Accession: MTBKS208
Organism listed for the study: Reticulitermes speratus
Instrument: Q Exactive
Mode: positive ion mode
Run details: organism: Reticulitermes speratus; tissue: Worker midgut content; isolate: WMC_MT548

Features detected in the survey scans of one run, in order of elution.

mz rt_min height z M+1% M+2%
1194.8473 40.70 4.3e4 1 72 -
252.8823 40.70 3.8e4 - - -
646.5248 40.73 7.7e4 1 26 -
607.5663 40.73 4.5e4 1 56 -
605.4931 40.73 3.9e4 - - -
304.3037 40.73 2.4e4 - - -
645.5218 40.75 1.1e5 - - -
629.5484 40.75 5.5e4 - - -
606.4969 40.75 2.6e4 - - -
827.6164 40.81 3.7e4 - - -
806.6877 40.84 8.1e4 1 56 -
848.5929 40.88 5.4e4 1 45 -
832.6203 40.88 4.9e4 1 79 -
866.7425 40.88 2.3e4 - - -
654.6035 40.91 1.0e5 1 42 -
671.5595 40.91 7.3e4 1 56 -
675.5330 40.91 6.0e4 1 40 -
625.4296 40.91 3.7e4 - - -
659.5594 40.91 3.6e4 - - -
828.6203 40.91 2.4e4 - - -
620.4746 40.94 1.5e5 1 34 -
641.4043 40.94 6.2e4 1 48 -
641.5062 40.94 5.7e4 - - -
357.2359 40.97 2.6e4 - - -
846.2937 41.00 9.2e4 1 67 56
304.2666 41.00 6.8e4 - - -
537.5356 41.00 2.5e4 - - -
832.7035 41.03 1.4e5 1 57 -
853.6323 41.03 7.0e4 1 61 -
892.7606 41.03 4.0e4 1 56 -
837.6585 41.03 3.2e4 1 67 -
345.9393 41.03 2.4e4 - - -
917.6429 41.09 1.3e5 1 63 29
744.5927 41.09 1.2e5 1 64 22
765.5228 41.09 5.6e4 - - -
901.6685 41.09 5.1e4 1 72 -
318.9075 41.09 4.2e4 - - -
980.2794 41.15 1.2e5 1 95 86
304.3092 41.15 2.7e4 - - -
692.6202 41.18 4.0e4 - - -
